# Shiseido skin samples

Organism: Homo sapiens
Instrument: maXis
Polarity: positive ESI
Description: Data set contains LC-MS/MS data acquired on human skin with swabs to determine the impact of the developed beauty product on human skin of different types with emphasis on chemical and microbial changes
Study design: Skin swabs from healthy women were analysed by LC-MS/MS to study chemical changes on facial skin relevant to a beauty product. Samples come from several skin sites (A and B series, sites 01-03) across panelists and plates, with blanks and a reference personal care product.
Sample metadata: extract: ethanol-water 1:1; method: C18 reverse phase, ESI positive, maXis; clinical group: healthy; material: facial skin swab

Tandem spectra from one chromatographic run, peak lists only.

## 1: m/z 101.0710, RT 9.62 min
100.0357:85;
101.0505:118;
101.0719:999;
101.0987:105

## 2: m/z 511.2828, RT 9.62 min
90.9735:112;
142.9408:999;
143.9361:96;
160.9476:293;
189.1631:86;
211.1969:76;
269.0819:31;
271.1029:63;
282.2855:58;
285.0645:72;
306.8927:58;
342.7724:74;
347.1106:51;
380.7915:41;
469.3762:60;
493.7936:78;
511.2762:218

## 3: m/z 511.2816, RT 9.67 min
107.9944:103;
142.9408:999;
143.9362:132;
158.9632:87;
160.9475:205;
175.0305:81;
216.9456:122;
226.9480:81;
253.2725:91;
254.2472:96;
281.3020:114;
344.9417:83;
364.2188:88;
441.2277:99;
469.3868:111;
509.4594:87;
509.4997:191;
511.2803:375

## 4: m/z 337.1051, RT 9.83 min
268.8521:83;
283.1896:135;
337.1080:999

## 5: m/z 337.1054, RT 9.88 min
97.0666:95;
269.9883:85;
292.0737:90;
303.0926:57;
335.1827:70;
337.1029:999

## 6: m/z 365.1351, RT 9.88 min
151.0971:231;
158.9679:162;
219.0261:99;
226.9511:47;
231.1283:169;
253.8789:85;
307.2675:150;
319.0476:83;
349.3171:111;
363.1497:108;
365.1342:999

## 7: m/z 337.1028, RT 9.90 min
151.0911:67;
224.9157:87;
267.1482:50;
271.1121:57;
318.9827:46;
319.2885:75;
335.0209:28;
335.1788:89;
335.2374:87;
337.1056:999

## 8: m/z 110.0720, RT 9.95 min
109.0750:269;
109.6284:20;
110.0718:999;
110.1299:58;
110.1876:15

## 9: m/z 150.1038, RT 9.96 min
81.0464:83;
82.9431:27;
110.0605:231;
116.9702:57;
133.0753:267;
150.1049:999

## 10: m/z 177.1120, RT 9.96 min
108.0813:191;
113.0666:44;
137.0949:214;
141.9376:256;
143.9565:191;
153.9346:198;
153.9529:115;
158.9729:210;
162.1270:143;
177.1101:999

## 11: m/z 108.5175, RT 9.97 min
87.0055:971;
88.0040:219;
89.0079:410;
89.9492:221;
89.9605:267;
91.0246:226;
96.0103:414;
97.0082:335;
97.0306:616;
98.0131:999;
98.9627:230;
100.0167:191;
100.0335:421;
101.0075:234;
106.0154:177;
107.0115:523

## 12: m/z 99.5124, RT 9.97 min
74.9365:132;
76.9342:122;
82.0155:111;
87.0033:161;
88.0033:615;
88.0236:999;
89.0052:106;
96.0109:283;
97.0094:871;
97.0285:507;
98.0063:288

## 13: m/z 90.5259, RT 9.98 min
74.9756:72;
79.0182:738;
84.0109:71;
85.9888:79;
88.0240:999

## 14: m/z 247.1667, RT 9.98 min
124.0859:999;
124.1135:310;
124.1433:76;
125.1197:61;
147.1177:163;
177.0933:188;
191.9151:147;
210.9208:216;
222.9398:119;
225.0501:315;
226.9321:58;
229.9902:208;
232.0390:193;
240.9520:206

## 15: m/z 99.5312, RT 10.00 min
76.9367:72;
77.9997:59;
79.0170:510;
80.9905:62;
81.9383:73;
83.9975:80;
86.9424:51;
87.0039:520;
88.0036:137;
88.0225:993;
89.0037:64;
91.0295:85;
92.0041:66;
96.0115:195;
97.0105:252;
97.0281:999;
97.9503:58;
98.0097:47

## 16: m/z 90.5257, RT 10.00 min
75.6596:54;
79.0171:326;
79.5194:76;
88.0231:999;
88.5233:104;
90.5242:78

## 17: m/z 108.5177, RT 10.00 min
87.0044:999;
89.9408:168;
89.9706:292;
90.9479:675;
98.0118:525;
100.0141:239;
105.0143:251

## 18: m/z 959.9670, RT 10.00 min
93.0750:88;
229.1183:51;
305.1956:63;
408.1930:36;
410.2355:34;
556.8252:72;
669.7769:49;
843.5537:85;
843.9738:26;
845.3888:27;
851.4040:65;
870.0607:30;
871.5236:118;
875.0273:36;
882.1899:45;
910.5334:47;
923.0096:31;
959.9697:999
